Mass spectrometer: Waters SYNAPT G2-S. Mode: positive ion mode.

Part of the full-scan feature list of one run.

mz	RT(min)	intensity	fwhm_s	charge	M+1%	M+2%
257.080	1.05	4.6e3	7	-	-	-
284.110	1.05	4.3e3	6	-	-	-
285.075	1.05	3.6e3	6	-	-	-
283.126	1.05	3.5e3	6	-	-	-
290.150	1.07	8.2e3	4	-	-	-
298.092	1.07	4.9e3	7	-	-	-
122.060	1.08	8.0e3	8	-	-	-
378.084	1.08	7.7e3	7	-	-	-
289.125	1.08	7.1e3	4	-	-	-
254.033	1.08	6.4e3	8	-	-	-
263.096	1.08	6.3e3	4	-	-	-
146.060	1.08	4.7e3	7	-	-	-
351.108	1.08	4.7e3	5	-	-	-
322.091	1.08	4.4e3	6	-	-	-
202.053	1.08	3.8e3	6	-	-	-
214.039	1.10	7.0e3	6	-	-	-
232.154	1.10	5.9e3	4	-	-	-
232.050	1.10	3.9e3	6	-	-	-
162.055	1.10	3.5e3	3	-	-	-
297.144	1.12	7.7e3	6	-	-	-
303.961	1.12	6.4e3	4	-	-	-
311.073	1.13	2.7e4	4	1	13	-
228.054	1.13	1.0e4	10	-	-	-
265.049	1.13	6.4e3	8	-	-	-
511.251	1.13	4.1e3	7	1	33	-
150.055	1.15	9.6e3	4	-	-	-
137.046	1.15	6.5e3	4	-	-	-
97.008	1.15	5.3e3	302	-	-	-
149.047	1.15	5.1e3	3	-	-	-
107.049	1.15	4.8e3	6	-	-	-
260.932	1.15	4.1e3	51	-	-	-
234.008	1.15	3.8e3	5	-	-	-
231.068	1.15	3.7e3	7	-	-	-
568.271	1.19	1.3e4	9	1	30	-
294.180	1.19	6.8e3	5	-	-	-
303.613	1.19	6.5e3	8	2	43	-
246.065	1.19	3.9e3	10	-	-	-
167.002	1.20	4.9e3	7	-	-	-
610.282	1.20	3.5e3	20	-	-	-
276.075	1.22	2.7e4	10	1	13	-
220.117	1.22	9.6e3	10	-	-	-
232.154	1.22	9.1e3	6	1	18	-
477.175	1.22	8.6e3	6	1	25	-
184.097	1.22	8.0e3	10	-	-	-
202.107	1.22	8.0e3	10	-	-	-
146.013	1.22	6.4e3	10	-	-	-
240.054	1.22	5.2e3	11	-	-	-
168.033	1.22	3.7e3	10	-	-	-
242.099	1.24	2.7e4	10	1	11	7
283.990	1.24	9.7e3	4	-	-	-
128.002	1.24	9.3e3	10	-	-	-
342.016	1.24	6.4e3	10	-	-	-
262.086	1.24	4.2e3	10	-	-	-
221.011	1.24	4.2e3	5	-	-	-
200.059	1.24	4.2e3	10	-	-	-
274.037	1.24	3.6e3	10	-	-	-
120.081	1.25	6.4e3	20	-	-	-
253.129	1.25	6.4e3	4	-	-	-
113.030	1.27	1.5e4	10	-	-	-
122.061	1.27	6.2e3	4	-	-	-
112.022	1.27	4.9e3	8	-	-	-
140.017	1.27	4.9e3	8	-	-	-
132.066	1.29	5.0e3	18	-	-	-
230.044	1.31	6.6e3	4	-	-	-
240.000	1.31	5.9e3	6	-	-	-
598.282	1.31	5.1e3	9	-	-	-
202.050	1.31	4.8e3	4	-	-	-
169.017	1.31	3.8e3	12	-	-	-
279.133	1.32	1.5e4	14	1	17	-
334.185	1.32	1.0e4	7	1	20	-
312.156	1.32	4.7e3	6	-	-	-
266.149	1.34	1.4e4	5	-	-	-
136.076	1.34	9.2e3	8	-	-	-
315.105	1.34	8.6e3	5	-	-	-
413.123	1.34	5.5e3	5	-	-	-
144.048	1.36	3.2e4	5	-	-	-
158.970	1.36	8.0e3	68	-	-	-
444.155	1.36	4.8e3	6	-	-	-
268.049	1.36	3.8e3	7	-	-	-
412.181	1.36	3.5e3	12	-	-	-
206.996	1.39	6.0e3	7	-	-	-
272.197	1.39	5.5e3	5	-	-	-
230.890	1.39	4.7e3	51	-	-	-
243.017	1.39	4.4e3	7	-	-	-
225.007	1.39	4.3e3	7	-	-	-
151.039	1.39	3.9e3	7	-	-	-
320.899	1.39	3.8e3	30	-	-	-
256.898	1.39	3.6e3	19	-	-	-
132.045	1.40	1.1e4	4	-	-	-
189.087	1.40	7.4e3	13	1	12	-
219.897	1.40	4.2e3	32	-	-	-
188.003	1.40	4.0e3	4	-	-	-
224.023	1.40	3.6e3	12	-	-	-
174.985	1.42	2.4e4	74	-	-	-
165.102	1.42	7.1e3	4	-	-	-
210.112	1.42	5.0e3	7	-	-	-
261.124	1.42	3.8e3	5	-	-	-
185.928	1.42	3.6e3	94	-	-	-
193.097	1.42	3.5e3	4	-	-	-
305.047	1.44	7.8e3	4	-	-	-
